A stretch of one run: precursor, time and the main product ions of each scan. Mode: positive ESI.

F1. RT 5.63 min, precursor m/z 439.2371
Peak m/z	167.056	194.078	220.106	262.018	262.126	277.192	280.147	308.139	347.077	439.233
relative abundance	26	19	18	20	17	18	100	48	20	38

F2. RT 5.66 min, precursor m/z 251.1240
Peak m/z	104.019	117.090	140.012	191.106	193.095	195.174	212.017	219.108	247.089	251.124
relative abundance	14	8	9	8	8	8	4	13	6	100

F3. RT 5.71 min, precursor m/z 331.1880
Peak m/z	156.110	162.100	203.131	217.200	255.236	271.063	276.170	329.172	331.186
relative abundance	9	7	12	8	9	10	21	4	100

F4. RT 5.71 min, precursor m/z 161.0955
Peak m/z	107.051	118.039	144.034	161.096
relative abundance	18	12	19	100

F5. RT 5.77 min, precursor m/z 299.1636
Peak m/z	117.090	225.180	243.163	257.243	257.259	265.213	275.263	282.276	283.280	297.190
relative abundance	19	20	21	21	23	15	24	100	42	41

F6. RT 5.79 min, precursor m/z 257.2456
Peak m/z	103.071	111.118	125.101	139.103	149.049	193.188	197.017	197.128	238.185	257.248
relative abundance	32	22	22	23	27	19	20	24	20	100

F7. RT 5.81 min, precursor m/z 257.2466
Peak m/z	89.060	101.058	117.089	141.062	163.077	200.033	222.876	238.194	240.126	252.048
relative abundance	72	100	84	86	88	91	95	76	84	93

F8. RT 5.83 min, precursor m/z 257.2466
Peak m/z	99.110	131.109	171.138	173.086	177.159	181.153	192.090	197.129	251.971	257.244
relative abundance	9	9	12	9	11	8	12	22	9	100

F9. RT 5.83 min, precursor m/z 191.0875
Peak m/z	90.907	105.965	116.103	149.954	167.957	184.962	189.068	191.087
relative abundance	6	9	4	9	7	10	13	100

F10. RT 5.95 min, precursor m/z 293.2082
Peak m/z	291.197	293.208
relative abundance	17	100

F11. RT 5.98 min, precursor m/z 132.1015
Peak m/z	86.096	121.967	132.099
relative abundance	24	12	100

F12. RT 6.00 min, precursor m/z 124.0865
Peak m/z	115.938	124.088
relative abundance	10	100

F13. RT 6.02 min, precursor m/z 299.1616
Peak m/z	127.147	221.125	237.225	239.242	253.886	257.250	258.244	279.232	297.213	297.255
relative abundance	36	48	36	100	45	94	24	23	22	33

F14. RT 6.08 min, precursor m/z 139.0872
Peak m/z	84.084	120.048	139.084
relative abundance	21	16	100

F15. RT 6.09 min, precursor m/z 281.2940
Peak m/z	95.082	96.079	144.951	242.290	244.045	257.064	278.280	279.275	281.295
relative abundance	12	8	7	7	7	8	5	8	100

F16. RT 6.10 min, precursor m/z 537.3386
Peak m/z	197.032	224.062	235.039	261.080	263.200	277.101	297.087	465.162	483.194	537.343
relative abundance	17	10	10	8	11	15	8	9	12	100

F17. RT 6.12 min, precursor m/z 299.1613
Peak m/z	82.926	123.113	232.127	239.227	240.975	241.005	242.288	257.247	257.876	261.221
relative abundance	41	35	36	35	48	24	48	100	42	27

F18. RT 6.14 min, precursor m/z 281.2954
Peak m/z	198.907	208.102	245.229	252.077	252.897	281.294
relative abundance	11	9	11	12	12	100

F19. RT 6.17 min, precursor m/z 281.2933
Peak m/z	91.042	165.043	197.189	201.044	222.004	223.145	239.138	245.228	246.063	281.291
relative abundance	19	26	12	25	23	23	20	14	14	100

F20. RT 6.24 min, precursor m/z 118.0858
Peak m/z	76.932	118.084
relative abundance	12	100

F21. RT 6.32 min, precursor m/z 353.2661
Peak m/z	111.118	142.953	149.020	207.120	255.079	293.151	304.884	305.129	331.294	353.271
relative abundance	6	6	7	8	7	6	7	6	19	100

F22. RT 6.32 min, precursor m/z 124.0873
Peak m/z	101.945	124.088
relative abundance	10	100

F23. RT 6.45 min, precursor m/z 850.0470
Peak m/z	164.934	216.148	295.196	299.929	308.762	344.295	435.031	451.236	540.225	808.000
relative abundance	17	17	15	23	15	18	18	15	21	100

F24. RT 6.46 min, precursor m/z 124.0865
Peak m/z	103.914	124.090
relative abundance	4	100

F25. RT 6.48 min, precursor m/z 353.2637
Peak m/z	99.063	182.069	211.013	287.714	293.210	317.004	325.221	329.339	331.303	353.266
relative abundance	4	5	5	4	5	5	5	4	12	100

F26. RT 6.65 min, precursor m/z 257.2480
Peak m/z	97.893	169.021	215.203	238.204	238.228
relative abundance	27	40	55	57	100

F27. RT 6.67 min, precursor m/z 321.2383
Peak m/z	81.009	181.143	319.154	321.235
relative abundance	5	20	15	100

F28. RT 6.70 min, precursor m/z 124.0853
Peak m/z	82.925	124.085
relative abundance	12	100

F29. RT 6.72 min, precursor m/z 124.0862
Peak m/z	123.046	123.947	123.963	124.039	124.057	124.088
relative abundance	13	8	29	8	9	100

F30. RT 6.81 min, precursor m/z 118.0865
Peak m/z	118.051	118.087	118.114
relative abundance	15	100	8

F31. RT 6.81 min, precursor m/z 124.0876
Peak m/z	123.080	123.094	123.938	123.965	124.039	124.089
relative abundance	9	15	7	18	12	100

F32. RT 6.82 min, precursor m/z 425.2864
Peak m/z	161.010	173.157	245.215	277.106	281.937	295.184	299.150	306.766	313.205	425.280
relative abundance	11	8	10	12	13	6	10	8	15	100

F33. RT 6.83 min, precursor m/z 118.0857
Peak m/z	100.049	118.084
relative abundance	13	100

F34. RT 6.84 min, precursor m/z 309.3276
Peak m/z	142.955	164.020	201.119	236.140	237.099	268.824	292.113	293.250	307.271	309.326
relative abundance	12	7	7	14	9	11	8	11	12	100

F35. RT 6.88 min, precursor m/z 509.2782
Peak m/z	175.142	307.206	339.245	350.987	376.180	383.858	395.129	465.190	489.300	507.271
relative abundance	90	46	51	37	100	52	28	66	64	25

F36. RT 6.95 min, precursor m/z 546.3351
Peak m/z	119.086	263.045	264.039	319.078	319.110	375.169	431.237	487.269	487.310	488.283
relative abundance	58	52	25	29	29	100	37	37	78	28

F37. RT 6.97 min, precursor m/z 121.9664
Peak m/z	108.955	121.967
relative abundance	20	100

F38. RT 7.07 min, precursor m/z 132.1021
Peak m/z	86.096	101.058	121.967
relative abundance	74	14	100

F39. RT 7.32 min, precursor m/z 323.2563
Peak m/z	127.067	179.000	199.029	213.204	321.236	323.259
relative abundance	11	4	5	11	20	100

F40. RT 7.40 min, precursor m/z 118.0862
Peak m/z	116.074	118.087
relative abundance	12	100

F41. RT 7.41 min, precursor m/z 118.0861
Peak m/z	118.088	118.127
relative abundance	100	12

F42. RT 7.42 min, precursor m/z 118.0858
Peak m/z	108.946	118.085
relative abundance	9	100

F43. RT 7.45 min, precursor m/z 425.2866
Peak m/z	223.115	244.123	265.242	291.218	306.772	311.130	333.144	363.278	423.187	425.286
relative abundance	14	10	18	7	8	6	9	12	9	100

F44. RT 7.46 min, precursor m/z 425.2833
Peak m/z	176.065	197.126	209.130	213.102	289.254	305.976	313.011	313.035	423.238	425.283
relative abundance	17	15	9	14	13	8	20	16	15	100

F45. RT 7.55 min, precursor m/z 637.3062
Peak m/z	163.022	164.929	327.284	337.020	393.087	463.230	525.178	581.244	582.248	637.303
relative abundance	17	13	11	18	19	14	21	39	28	100

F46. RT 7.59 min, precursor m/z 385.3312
Peak m/z	95.083	164.143	178.131	196.174	269.215	296.192	323.148	350.332	383.163	383.275
relative abundance	30	28	24	31	34	27	28	25	29	100

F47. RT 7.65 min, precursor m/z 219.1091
Peak m/z	106.090	134.968	176.080	219.112
relative abundance	13	14	9	100

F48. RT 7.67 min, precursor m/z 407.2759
Peak m/z	137.048	137.135	164.931	198.862	207.068	223.072	281.114	320.171	377.225	407.277
relative abundance	9	16	10	9	15	13	12	13	9	100

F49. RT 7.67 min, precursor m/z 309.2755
Peak m/z	135.109	151.051	173.102	244.059	251.091	270.267	270.293	272.845	307.226	309.277
relative abundance	20	20	21	18	9	34	32	15	19	100

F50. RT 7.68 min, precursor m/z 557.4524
Peak m/z	174.034	244.849	261.178	292.269	301.213	445.734	453.026	507.282	555.416	555.445
relative abundance	17	12	25	13	100	14	12	17	12	16

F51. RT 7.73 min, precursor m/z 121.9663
Peak m/z	121.059	121.966
relative abundance	11	100

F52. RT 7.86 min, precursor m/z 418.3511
Peak m/z	111.122	150.048	267.270	285.277	286.259	309.274	341.310	342.285	342.319	359.323
relative abundance	19	21	44	26	19	21	100	44	20	65

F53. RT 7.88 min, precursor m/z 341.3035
Peak m/z	112.114	155.182	211.145	243.239	280.100	341.300
relative abundance	8	9	7	13	7	100

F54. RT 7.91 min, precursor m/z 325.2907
Peak m/z	206.063	270.234	286.297	303.266	307.275	315.737	323.100	323.150	325.295
relative abundance	18	13	13	12	8	16	20	15	100

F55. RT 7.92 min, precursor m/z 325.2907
Peak m/z	95.087	191.179	209.165	267.245	286.298	323.142	325.291
relative abundance	12	11	8	7	9	6	100

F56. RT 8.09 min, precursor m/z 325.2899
Peak m/z	75.020	93.034	115.053	158.927	170.111	283.265	285.289	301.034	325.291
relative abundance	26	24	14	16	26	14	28	11	100

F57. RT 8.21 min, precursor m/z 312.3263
Peak m/z	117.072	184.878	225.074	230.147	239.088	244.001	270.233	270.284	271.086	271.273
relative abundance	59	67	62	63	93	38	67	100	32	62

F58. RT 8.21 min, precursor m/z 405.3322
Peak m/z	269.138	323.189	370.305	388.040	403.286	405.337
relative abundance	3	4	1	1	2	100

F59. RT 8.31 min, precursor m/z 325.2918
Peak m/z	85.048	93.035	115.059	137.134	240.856	267.258	285.280	303.246	307.290	325.291
relative abundance	3	2	15	2	2	5	12	2	3	100

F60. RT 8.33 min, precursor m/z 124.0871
Peak m/z	123.091	123.114	123.930	123.964	124.016	124.030	124.086
relative abundance	3	1	3	18	2	1	100

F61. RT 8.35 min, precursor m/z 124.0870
Peak m/z	121.970	124.087
relative abundance	2	100

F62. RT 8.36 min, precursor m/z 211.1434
Peak m/z	135.732	211.143
relative abundance	9	100

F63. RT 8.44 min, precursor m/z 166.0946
Peak m/z	124.087	126.079	166.099
relative abundance	14	17	100

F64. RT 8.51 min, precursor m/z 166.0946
Peak m/z	120.078	123.050	124.069	124.092	166.095
relative abundance	25	21	15	28	100

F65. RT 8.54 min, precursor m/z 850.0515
Peak m/z	177.130	230.154	236.959	260.109	319.936	361.193	520.650	608.404	807.877	807.990
relative abundance	24	23	23	25	26	31	21	21	29	100

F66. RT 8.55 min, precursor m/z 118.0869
Peak m/z	117.965	118.067	118.085
relative abundance	11	13	100

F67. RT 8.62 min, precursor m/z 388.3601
Peak m/z	105.067	122.099	165.146	184.884	191.910	219.114	270.144	270.989	386.229	388.354
relative abundance	26	22	7	10	8	9	8	9	7	100

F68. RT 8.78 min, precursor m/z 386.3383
Peak m/z	105.071	108.083	190.894	231.167	259.187	321.014	327.087	351.787	384.381	386.343
relative abundance	13	11	13	9	12	7	8	10	7	100

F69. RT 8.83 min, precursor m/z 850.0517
Peak m/z	215.007	220.177	350.011	480.016	543.962	553.316	695.894	807.996	808.056	850.045
relative abundance	12	11	11	14	11	13	14	100	22	35

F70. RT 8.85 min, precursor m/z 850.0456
Peak m/z	221.181	329.992	355.060	361.026	408.942	451.956	655.953	808.008	809.016	850.048
relative abundance	21	14	17	17	20	24	15	100	28	45

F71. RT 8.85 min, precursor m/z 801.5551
Peak m/z	191.134	205.128	219.171	220.157	220.176	233.167	247.252	291.207	293.212	784.524
relative abundance	10	10	100	20	42	10	11	9	8	11

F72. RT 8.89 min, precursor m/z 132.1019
Peak m/z	86.095	103.954	121.966	122.031	132.103
relative abundance	49	13	81	5	100

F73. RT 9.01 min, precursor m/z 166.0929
Peak m/z	80.945	124.078	148.090	149.026	166.095
relative abundance	18	19	14	10	100

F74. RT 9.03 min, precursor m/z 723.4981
Peak m/z	327.075	383.138	439.204	495.259	496.267	551.325	607.384	663.451	664.460	685.432
relative abundance	29	40	70	40	33	44	41	100	70	38

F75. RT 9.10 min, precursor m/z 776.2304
Peak m/z	111.064	223.046	299.065	355.066	356.074	371.101	383.144	445.127	503.107	693.997
relative abundance	22	26	62	73	30	100	28	25	21	22

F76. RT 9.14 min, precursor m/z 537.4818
Peak m/z	190.087	267.272	281.246	281.294	282.271	299.304	307.092	420.157	521.496	535.264
relative abundance	96	100	81	94	87	85	89	91	96	100

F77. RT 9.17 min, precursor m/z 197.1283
Peak m/z	105.072	156.061	157.022	197.126
relative abundance	14	8	2	100

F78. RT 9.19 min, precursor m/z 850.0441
Peak m/z	101.048	175.127	299.057	520.486	523.941	619.516	726.514	807.983	808.023	850.042
relative abundance	33	27	27	26	26	27	27	100	98	65

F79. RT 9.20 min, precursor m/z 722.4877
Peak m/z	383.152	384.160	439.197	495.271	551.327	552.315	607.395	663.450	664.453	665.447
relative abundance	36	15	29	59	24	15	32	100	40	17

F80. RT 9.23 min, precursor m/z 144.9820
Peak m/z	103.952	121.914	121.966	131.961	144.981
relative abundance	13	3	100	14	75

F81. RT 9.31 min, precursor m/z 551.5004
Peak m/z	95.085	109.086	253.116	381.325	414.115	476.299	535.481	548.498	549.300	551.501
relative abundance	14	16	15	9	14	9	8	8	11	100

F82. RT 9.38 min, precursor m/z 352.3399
Peak m/z	83.086	127.097	157.093	246.235	314.110	329.322	330.325	331.328	337.164	352.338
relative abundance	7	8	7	7	6	95	27	9	7	100

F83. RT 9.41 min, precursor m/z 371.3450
Peak m/z	99.066	111.121	113.066	117.047	129.054	189.047	219.013	330.318	351.337	371.346
relative abundance	3	3	4	4	2	3	2	3	3	100

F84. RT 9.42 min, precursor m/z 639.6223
Peak m/z	125.124	147.085	167.053	168.054	245.227	274.279	313.258	329.323	356.251	405.310
relative abundance	57	68	55	60	71	53	63	100	58	47

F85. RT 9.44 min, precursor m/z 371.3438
Peak m/z	136.084	147.121	261.216	286.018	295.221	355.034	355.300	369.204	369.369	371.343
relative abundance	20	11	11	20	16	14	11	10	21	100

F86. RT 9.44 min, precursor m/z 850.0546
Peak m/z	227.969	236.952	349.268	373.094	429.077	438.063	655.991	718.678	807.996	809.007
relative abundance	29	25	21	29	20	23	20	22	100	21

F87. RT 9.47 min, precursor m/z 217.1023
Peak m/z	132.108	176.943	217.099
relative abundance	21	25	100

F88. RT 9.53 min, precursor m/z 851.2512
Peak m/z	297.085	299.064	355.072	356.065	359.034	371.099	372.098	373.099	445.120	807.991
relative abundance	18	25	65	18	19	100	19	27	29	49

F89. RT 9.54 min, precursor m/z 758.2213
Peak m/z	248.976	281.052	295.097	299.033	299.062	344.987	355.069	356.082	359.025	758.216
relative abundance	36	35	31	52	100	33	31	28	37	84

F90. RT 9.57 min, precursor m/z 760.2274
Peak m/z	167.056	281.053	299.058	300.047	355.072	429.078	523.492	758.182	758.220	760.236
relative abundance	47	37	97	44	51	39	30	32	100	57

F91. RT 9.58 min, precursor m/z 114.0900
Peak m/z	114.090
relative abundance	100

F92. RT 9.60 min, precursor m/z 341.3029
Peak m/z	124.091	197.041	212.086	225.027	285.287	304.311	322.284	341.303
relative abundance	9	11	7	10	8	9	7	100

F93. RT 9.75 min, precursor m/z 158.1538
Peak m/z	158.154	158.352
relative abundance	100	3

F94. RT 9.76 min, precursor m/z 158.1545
Peak m/z	102.093	111.079	140.068	158.156
relative abundance	14	11	7	100

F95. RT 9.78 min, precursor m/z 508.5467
Peak m/z	226.217	243.247	254.250	256.264	271.258	271.274	282.279	283.282	285.310	508.544
relative abundance	5	6	16	6	6	7	19	7	6	100

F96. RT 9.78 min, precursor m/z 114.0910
Peak m/z	114.089
relative abundance	100

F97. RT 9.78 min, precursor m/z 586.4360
Peak m/z	306.089	306.131	307.139	362.180	363.192	419.249	474.313	475.332	530.365	531.371
relative abundance	19	45	17	42	36	20	100	42	53	22

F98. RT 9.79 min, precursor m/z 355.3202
Peak m/z	186.080	210.125	239.127	251.849	298.144	299.296	315.163	349.093	351.920	355.321
relative abundance	14	13	12	5	10	14	8	9	5	100

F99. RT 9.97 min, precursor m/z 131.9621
Peak m/z	86.092	94.941	103.949	107.944	116.914	116.974	117.933	120.968	121.966	131.961
relative abundance	5	5	8	5	5	16	4	4	100	15

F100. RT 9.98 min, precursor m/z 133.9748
Peak m/z	84.957	97.969	105.925	105.950	112.968	113.967	115.944	115.962	123.965	133.975
relative abundance	18	17	20	30	17	27	32	26	100	17

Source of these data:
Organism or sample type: Staphylococcus epidermidis
Mass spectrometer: maXis
Run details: medium: Tryptic Soy Broth; setting: healthy human skin isolate; material: bacterial culture supernatant extract; extract: methanol
Study: Staphylococcus healthy skin isolates
